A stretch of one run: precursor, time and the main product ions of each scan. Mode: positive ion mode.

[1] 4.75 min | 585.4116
data = [
    (159.0665, 28),
    (172.0837, 28),
    (203.0103, 35),
    (211.0994, 21),
    (270.1855, 22),
    (271.1922, 24),
    (274.0126, 30),
    (282.1330, 37),
    (286.1837, 24),
    (288.1968, 673),
    (289.1952, 59),
    (296.2000, 180),
    (296.9630, 27),
    (297.2095, 67),
    (298.0578, 28),
    (298.2158, 999),
    (299.2225, 175),
    (300.1989, 174),
    (301.1285, 27),
    (301.2244, 28),
    (310.1732, 22),
    (314.2202, 63),
    (315.2228, 31),
    (371.1588, 25),
    (373.1508, 43),
    (405.1704, 22),
    (533.2466, 22),
    (533.3643, 30)
]

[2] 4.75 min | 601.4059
data = [
    (144.0481, 21),
    (161.0781, 32),
    (162.0584, 26),
    (172.0837, 23),
    (184.0752, 51),
    (196.0776, 25),
    (204.0652, 38),
    (212.1194, 19),
    (217.1039, 28),
    (240.1420, 31),
    (286.1855, 61),
    (288.1988, 468),
    (289.2014, 139),
    (293.2137, 25),
    (296.2119, 32),
    (299.2488, 31),
    (302.1987, 22),
    (310.1844, 22),
    (311.1844, 27),
    (312.1898, 35),
    (313.2088, 40),
    (314.2126, 999),
    (315.2184, 87),
    (316.2117, 23),
    (320.2104, 33),
    (353.1830, 27),
    (376.3590, 42),
    (458.1300, 27)
]

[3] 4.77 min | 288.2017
data = [
    (120.0468, 10),
    (130.0662, 13),
    (144.0452, 10),
    (146.0606, 15),
    (147.0677, 25),
    (158.0599, 47),
    (159.0682, 521),
    (160.0700, 53),
    (162.0557, 107),
    (163.0567, 16),
    (172.0754, 149),
    (173.0800, 23),
    (175.0628, 180),
    (176.0684, 38),
    (184.0766, 7),
    (186.0878, 121),
    (187.0925, 16),
    (188.0708, 37),
    (189.0777, 12),
    (198.0888, 9),
    (200.1035, 14),
    (202.0861, 12),
    (214.1215, 16),
    (228.1369, 6),
    (242.1569, 8),
    (270.1840, 25),
    (286.1831, 62),
    (288.1977, 999)
]

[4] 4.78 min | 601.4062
data = [
    (136.0829, 37),
    (146.0668, 48),
    (158.0506, 36),
    (172.0752, 32),
    (174.0541, 28),
    (175.0562, 27),
    (188.0744, 33),
    (189.0460, 32),
    (198.0817, 24),
    (200.1053, 40),
    (210.0910, 24),
    (217.9797, 34),
    (283.7409, 31),
    (286.1958, 43),
    (288.1965, 665),
    (289.2007, 127),
    (294.1637, 36),
    (296.2007, 42),
    (298.2164, 27),
    (302.2538, 31),
    (305.1307, 38),
    (306.1894, 31),
    (312.2133, 54),
    (314.2112, 999),
    (314.3667, 33),
    (315.2137, 235),
    (316.2347, 29),
    (398.2077, 31)
]

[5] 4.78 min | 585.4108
data = [
    (116.1085, 51),
    (159.0655, 55),
    (170.2157, 31),
    (172.0797, 37),
    (173.0716, 28),
    (207.0257, 31),
    (227.0979, 31),
    (233.0339, 50),
    (272.2111, 33),
    (286.2050, 38),
    (288.1941, 786),
    (289.1996, 82),
    (290.2241, 29),
    (296.1994, 492),
    (297.2018, 185),
    (298.2175, 999),
    (299.2190, 184),
    (305.1307, 28),
    (310.1904, 40),
    (312.1968, 29),
    (314.2047, 78),
    (315.2224, 32),
    (316.2078, 33),
    (367.0927, 37),
    (379.1708, 38),
    (394.0973, 45),
    (482.5257, 40),
    (521.2885, 34)
]

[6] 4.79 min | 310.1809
data = [
    (130.0615, 124),
    (146.0591, 178),
    (154.0666, 87),
    (158.0586, 120),
    (159.0676, 373),
    (161.1346, 100),
    (172.0774, 469),
    (174.0565, 149),
    (175.0655, 311),
    (176.0668, 236),
    (180.0843, 153),
    (182.0914, 100),
    (183.0732, 79),
    (184.0767, 999),
    (185.0764, 158),
    (186.0917, 166),
    (195.1503, 100),
    (196.0713, 315),
    (197.0790, 54),
    (198.0817, 91),
    (202.0873, 104),
    (210.1002, 87),
    (211.1053, 120),
    (212.1006, 477),
    (216.1087, 91),
    (224.0973, 137),
    (236.0992, 87),
    (238.1150, 137)
]

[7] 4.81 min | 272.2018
data = [
    (130.0686, 36),
    (146.0533, 50),
    (147.0732, 35),
    (158.0905, 39),
    (159.0696, 312),
    (162.0499, 42),
    (168.0850, 37),
    (169.0781, 28),
    (172.0741, 73),
    (173.0881, 40),
    (175.0606, 144),
    (180.0926, 35),
    (183.0729, 25),
    (184.0748, 304),
    (185.0785, 82),
    (186.0604, 65),
    (187.0877, 33),
    (188.0727, 141),
    (190.0813, 37),
    (192.0725, 28),
    (198.0896, 85),
    (202.0815, 28),
    (228.1073, 39),
    (269.2741, 44),
    (270.1848, 296),
    (272.1984, 999)
]

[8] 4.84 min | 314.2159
data = [
    (130.0662, 66),
    (146.0566, 187),
    (158.0606, 288),
    (159.0670, 999),
    (160.0710, 219),
    (162.0527, 266),
    (172.0749, 801),
    (173.0792, 125),
    (174.0545, 144),
    (175.0605, 433),
    (176.0706, 199),
    (183.0692, 115),
    (184.0755, 545),
    (185.0796, 211),
    (186.0863, 153),
    (188.0691, 322),
    (196.0746, 224),
    (197.0788, 81),
    (198.0858, 194),
    (199.0932, 66),
    (200.1024, 65),
    (202.0887, 64),
    (210.0880, 153),
    (212.1072, 72),
    (216.1000, 104),
    (226.1171, 73),
    (296.1956, 193),
    (312.2051, 126)
]

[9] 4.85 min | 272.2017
data = [
    (123.1201, 26),
    (130.0612, 44),
    (159.0669, 276),
    (160.0760, 44),
    (168.0805, 63),
    (172.0744, 70),
    (173.0759, 82),
    (174.0536, 91),
    (175.0605, 89),
    (184.0731, 224),
    (185.0772, 106),
    (186.0515, 95),
    (188.0652, 40),
    (189.0775, 44),
    (228.1070, 33),
    (270.1847, 211),
    (272.1976, 999)
]

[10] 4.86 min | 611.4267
data = [
    (110.0696, 30),
    (144.0399, 22),
    (159.0695, 28),
    (172.0748, 41),
    (183.0727, 25),
    (208.2100, 23),
    (238.1205, 29),
    (296.2082, 64),
    (297.1288, 20),
    (298.2167, 999),
    (299.2186, 141),
    (300.2182, 56),
    (312.2012, 78),
    (313.2182, 58),
    (314.2111, 543),
    (315.2336, 42),
    (318.1823, 38),
    (320.1865, 49),
    (341.0809, 27),
    (381.2455, 24),
    (454.0718, 49),
    (545.3229, 29)
]

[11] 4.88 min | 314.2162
data = [
    (130.0609, 32),
    (146.0600, 95),
    (158.0611, 85),
    (159.0682, 421),
    (160.0739, 107),
    (162.0548, 83),
    (172.0747, 312),
    (173.0823, 64),
    (174.0560, 46),
    (175.0619, 168),
    (176.0677, 74),
    (183.0648, 54),
    (184.0745, 240),
    (185.0818, 107),
    (186.0874, 56),
    (188.0715, 146),
    (189.0745, 27),
    (196.0782, 51),
    (198.0912, 99),
    (200.1041, 55),
    (202.0869, 34),
    (210.0924, 50),
    (212.1068, 63),
    (216.0996, 43),
    (224.1069, 23),
    (230.1154, 26),
    (296.2006, 62),
    (314.2133, 999)
]

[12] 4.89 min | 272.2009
data = [
    (121.0991, 106),
    (130.0689, 79),
    (132.0902, 82),
    (146.0634, 63),
    (147.0694, 85),
    (158.0587, 82),
    (159.0659, 306),
    (160.0701, 177),
    (172.0737, 300),
    (173.0840, 74),
    (175.0619, 175),
    (183.0647, 55),
    (184.0756, 450),
    (185.0760, 221),
    (186.0671, 153),
    (188.0714, 106),
    (195.0970, 117),
    (203.0920, 74),
    (270.1840, 382),
    (272.2000, 999)
]

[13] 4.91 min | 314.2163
data = [
    (130.0661, 26),
    (146.0601, 75),
    (158.0612, 138),
    (159.0679, 553),
    (160.0723, 100),
    (162.0558, 103),
    (172.0754, 327),
    (173.0797, 74),
    (174.0567, 76),
    (175.0620, 167),
    (176.0697, 79),
    (183.0661, 50),
    (184.0764, 190),
    (185.0808, 53),
    (186.0853, 70),
    (188.0717, 93),
    (196.0760, 51),
    (198.0897, 76),
    (199.0973, 30),
    (200.1041, 50),
    (202.0863, 76),
    (210.0905, 32),
    (212.1081, 50),
    (216.1027, 61),
    (226.1216, 25),
    (296.2008, 94),
    (312.2224, 62),
    (314.2128, 999)
]

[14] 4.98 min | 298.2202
data = [
    (81.0690, 10),
    (130.0614, 17),
    (145.0536, 21),
    (146.0621, 11),
    (158.0584, 16),
    (159.0681, 384),
    (160.0739, 61),
    (168.0815, 41),
    (172.0753, 391),
    (173.0822, 69),
    (174.0875, 14),
    (175.0651, 13),
    (177.0468, 20),
    (183.0692, 24),
    (184.0757, 214),
    (185.0815, 145),
    (186.0917, 55),
    (197.0806, 15),
    (198.0928, 49),
    (199.0996, 14),
    (200.1076, 11),
    (210.0909, 18),
    (211.0992, 21),
    (212.1052, 11),
    (224.1073, 12),
    (228.1362, 12),
    (296.2020, 74),
    (298.2169, 999)
]

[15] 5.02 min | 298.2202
data = [
    (95.0782, 8),
    (144.0730, 7),
    (145.0573, 11),
    (146.0620, 8),
    (158.0641, 19),
    (159.0668, 373),
    (160.0737, 55),
    (168.0769, 60),
    (172.0754, 276),
    (173.0811, 40),
    (175.0731, 8),
    (177.0372, 16),
    (183.0708, 28),
    (184.0759, 280),
    (185.0821, 265),
    (186.0908, 82),
    (196.0743, 19),
    (197.0747, 8),
    (198.0933, 49),
    (199.0949, 27),
    (200.1020, 14),
    (203.9193, 8),
    (210.0965, 39),
    (211.1006, 12),
    (212.1036, 10),
    (214.1301, 18),
    (296.2006, 94),
    (298.2165, 999)
]

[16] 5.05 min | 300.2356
data = [
    (158.0603, 12),
    (159.0680, 266),
    (160.0726, 43),
    (161.0785, 8),
    (168.0797, 30),
    (169.0815, 10),
    (170.0500, 6),
    (172.0758, 182),
    (173.0821, 36),
    (174.0837, 7),
    (175.0656, 7),
    (184.0771, 206),
    (185.0814, 116),
    (186.0885, 84),
    (187.0921, 11),
    (188.0687, 10),
    (198.0880, 22),
    (199.0930, 12),
    (212.1013, 8),
    (214.1268, 9),
    (298.2179, 543),
    (300.2332, 999)
]

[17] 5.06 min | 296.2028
data = [
    (116.0539, 18),
    (145.0558, 23),
    (156.0735, 20),
    (158.0566, 36),
    (159.0684, 441),
    (160.0775, 65),
    (168.0823, 41),
    (170.0943, 35),
    (171.0656, 22),
    (172.0764, 251),
    (173.0839, 64),
    (183.0677, 105),
    (184.0758, 999),
    (185.0827, 383),
    (186.0917, 91),
    (196.0718, 44),
    (197.0820, 39),
    (198.0889, 95),
    (199.1022, 66),
    (202.0855, 18),
    (210.0940, 155),
    (211.0952, 54),
    (212.1061, 39),
    (217.1531, 18),
    (225.1136, 27),
    (242.1419, 22),
    (268.9826, 21),
    (296.2039, 229)
]

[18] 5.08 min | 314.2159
data = [
    (146.0601, 97),
    (158.0616, 64),
    (159.0685, 306),
    (160.0721, 108),
    (162.0546, 56),
    (172.0759, 220),
    (173.0802, 71),
    (174.0577, 79),
    (175.0623, 288),
    (176.0694, 51),
    (183.0699, 47),
    (184.0743, 154),
    (185.0810, 29),
    (186.0842, 72),
    (188.0713, 208),
    (189.0768, 27),
    (198.0907, 101),
    (199.0918, 37),
    (202.0854, 63),
    (210.0882, 34),
    (212.1062, 38),
    (216.1035, 39),
    (224.1035, 24),
    (226.1192, 32),
    (242.1514, 22),
    (296.2060, 37),
    (312.2302, 196),
    (314.2116, 999)
]

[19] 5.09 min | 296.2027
data = [
    (143.0706, 35),
    (145.0443, 38),
    (159.0667, 460),
    (166.8894, 35),
    (167.0706, 43),
    (168.0795, 92),
    (172.0737, 398),
    (173.0787, 72),
    (177.0863, 37),
    (182.0916, 68),
    (183.0621, 84),
    (184.0753, 999),
    (185.0827, 798),
    (186.0924, 161),
    (187.1144, 35),
    (195.0971, 32),
    (196.0752, 77),
    (197.0909, 50),
    (198.0895, 247),
    (199.0970, 37),
    (210.0962, 112),
    (211.1087, 40),
    (225.1142, 44),
    (238.1018, 35),
    (243.0647, 32),
    (270.2023, 37),
    (277.0705, 37),
    (296.2005, 374)
]

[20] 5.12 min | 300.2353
data = [
    (121.0149, 7),
    (130.0544, 6),
    (145.0519, 19),
    (147.0624, 6),
    (158.0588, 13),
    (159.0676, 238),
    (160.0721, 21),
    (161.0748, 7),
    (164.0034, 9),
    (168.0793, 21),
    (172.0747, 154),
    (173.0807, 50),
    (174.0795, 11),
    (175.0571, 13),
    (177.0522, 7),
    (183.0906, 5),
    (184.0754, 269),
    (185.0816, 182),
    (186.0886, 67),
    (198.0866, 15),
    (199.0966, 9),
    (200.1018, 8),
    (212.0954, 6),
    (214.1229, 12),
    (256.1753, 7),
    (286.0111, 6),
    (298.2164, 497),
    (300.2317, 999)
]

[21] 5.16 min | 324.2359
data = [
    (98.0596, 72),
    (144.0405, 56),
    (146.0314, 173),
    (158.0509, 62),
    (159.0692, 120),
    (160.0781, 82),
    (166.0588, 52),
    (169.0952, 56),
    (170.0580, 52),
    (172.0762, 590),
    (184.0744, 371),
    (185.0863, 195),
    (186.0943, 126),
    (189.1427, 62),
    (190.0314, 152),
    (191.0321, 62),
    (198.0892, 349),
    (199.0934, 173),
    (200.1075, 122),
    (201.1078, 60),
    (210.0914, 124),
    (211.0903, 68),
    (214.1201, 56),
    (224.1017, 70),
    (225.1094, 100),
    (236.1388, 54),
    (255.1564, 60),
    (324.2331, 999)
]

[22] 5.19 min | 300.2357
data = [
    (120.0422, 9),
    (145.0556, 6),
    (159.0681, 328),
    (160.0716, 47),
    (168.0811, 22),
    (172.0760, 222),
    (173.0795, 40),
    (174.0883, 6),
    (183.0649, 5),
    (184.0753, 247),
    (185.0813, 176),
    (186.0905, 51),
    (187.0935, 7),
    (198.0913, 22),
    (199.0941, 9),
    (200.1072, 8),
    (298.2179, 513),
    (300.2328, 999)
]

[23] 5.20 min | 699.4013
data = [
    (158.9976, 59),
    (169.0535, 95),
    (187.0619, 66),
    (211.1397, 144),
    (212.1377, 81),
    (251.0390, 54),
    (283.2151, 64),
    (289.1998, 76),
    (315.1064, 999),
    (316.1092, 134),
    (333.1217, 76),
    (339.2831, 59),
    (351.9500, 59),
    (357.1888, 59),
    (407.2750, 862),
    (408.2827, 161),
    (409.2942, 188),
    (430.3900, 66),
    (451.2929, 54),
    (459.9596, 71),
    (501.1848, 71),
    (503.2457, 239),
    (504.2500, 103),
    (553.3358, 379),
    (554.3454, 105),
    (555.3442, 105),
    (651.4644, 54),
    (699.3937, 921)
]

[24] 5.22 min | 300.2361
data = [
    (145.0518, 11),
    (146.0591, 8),
    (159.0682, 239),
    (160.0702, 41),
    (168.0821, 18),
    (172.0751, 178),
    (173.0801, 53),
    (174.0876, 5),
    (184.0751, 214),
    (185.0834, 87),
    (186.0886, 53),
    (187.0918, 8),
    (198.0920, 10),
    (214.1211, 11),
    (228.1388, 7),
    (298.2171, 340),
    (300.2325, 999)
]

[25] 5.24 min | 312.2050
data = [
    (115.0532, 110),
    (145.0518, 125),
    (146.0610, 483),
    (147.0730, 128),
    (158.0604, 235),
    (159.0663, 758),
    (162.0542, 137),
    (172.0713, 464),
    (174.0560, 159),
    (175.0592, 999),
    (176.0711, 229),
    (184.0733, 917),
    (185.0835, 367),
    (186.0594, 241),
    (188.0686, 871),
    (189.0775, 147),
    (197.1051, 104),
    (198.0887, 883),
    (199.0939, 165),
    (200.0767, 104),
    (210.0909, 122),
    (212.0993, 116),
    (227.0978, 128),
    (240.1318, 153),
    (254.1563, 202),
    (263.1199, 150),
    (269.1803, 113),
    (296.2015, 269)
]

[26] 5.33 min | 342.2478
data = [
    (145.0562, 52),
    (158.0577, 196),
    (159.0694, 291),
    (160.0770, 136),
    (162.0538, 85),
    (163.0581, 51),
    (172.0758, 167),
    (173.0803, 114),
    (174.0754, 52),
    (175.0571, 170),
    (184.0762, 142),
    (185.0831, 64),
    (186.0904, 221),
    (196.0730, 93),
    (197.0787, 57),
    (198.0946, 118),
    (199.0881, 64),
    (200.1057, 137),
    (212.1066, 82),
    (224.1017, 87),
    (238.1201, 49),
    (240.2410, 52),
    (280.1667, 49),
    (299.2367, 56),
    (300.1960, 54),
    (324.2382, 145),
    (340.2254, 206),
    (342.2435, 999)
]

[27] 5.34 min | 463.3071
data = [
    (308.0219, 95),
    (331.1493, 105),
    (337.1736, 82),
    (375.1361, 79),
    (460.1381, 70),
    (461.3284, 73),
    (463.3043, 999)
]

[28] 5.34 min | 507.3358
data = [
    (81.0692, 74),
    (93.0693, 83),
    (96.0878, 110),
    (99.0847, 67),
    (107.0845, 50),
    (109.1026, 64),
    (111.1201, 64),
    (135.1180, 155),
    (136.1167, 64),
    (153.1281, 999),
    (154.1294, 76),
    (171.0580, 76),
    (171.1309, 210),
    (171.2154, 45),
    (183.1512, 57),
    (337.1034, 45),
    (342.2252, 52),
    (375.1855, 83),
    (378.1049, 52),
    (427.3284, 105),
    (429.3996, 50),
    (505.3180, 50)
]

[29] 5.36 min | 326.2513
data = [
    (120.0469, 10),
    (158.0657, 13),
    (159.0684, 232),
    (160.0755, 59),
    (168.0817, 16),
    (172.0750, 439),
    (173.0806, 93),
    (183.0626, 24),
    (184.0769, 146),
    (185.0830, 48),
    (186.0926, 49),
    (188.0698, 11),
    (190.0327, 15),
    (196.0717, 16),
    (197.0768, 11),
    (198.0902, 151),
    (199.0977, 54),
    (200.1016, 17),
    (201.1077, 13),
    (210.0949, 10),
    (212.1105, 42),
    (214.1170, 14),
    (224.1063, 17),
    (225.1047, 12),
    (226.1213, 11),
    (244.1348, 10),
    (324.2338, 314),
    (326.2489, 999)
]

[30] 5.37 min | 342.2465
data = [
    (147.0702, 38),
    (158.0614, 80),
    (159.0669, 330),
    (160.0725, 76),
    (162.0568, 50),
    (172.0784, 220),
    (173.0792, 54),
    (174.0543, 44),
    (175.0638, 72),
    (176.0663, 62),
    (183.0713, 32),
    (184.0739, 103),
    (185.0798, 91),
    (186.0814, 118),
    (188.0697, 53),
    (189.0726, 40),
    (198.0947, 112),
    (200.1057, 56),
    (210.0895, 41),
    (214.1013, 60),
    (222.1253, 38),
    (227.1078, 32),
    (230.1176, 47),
    (244.1385, 48),
    (283.2155, 32),
    (324.2327, 123),
    (340.2303, 191),
    (342.2433, 999)
]

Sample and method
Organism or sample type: Pseudomonas aeruginosa
MS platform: microTOF LC
Run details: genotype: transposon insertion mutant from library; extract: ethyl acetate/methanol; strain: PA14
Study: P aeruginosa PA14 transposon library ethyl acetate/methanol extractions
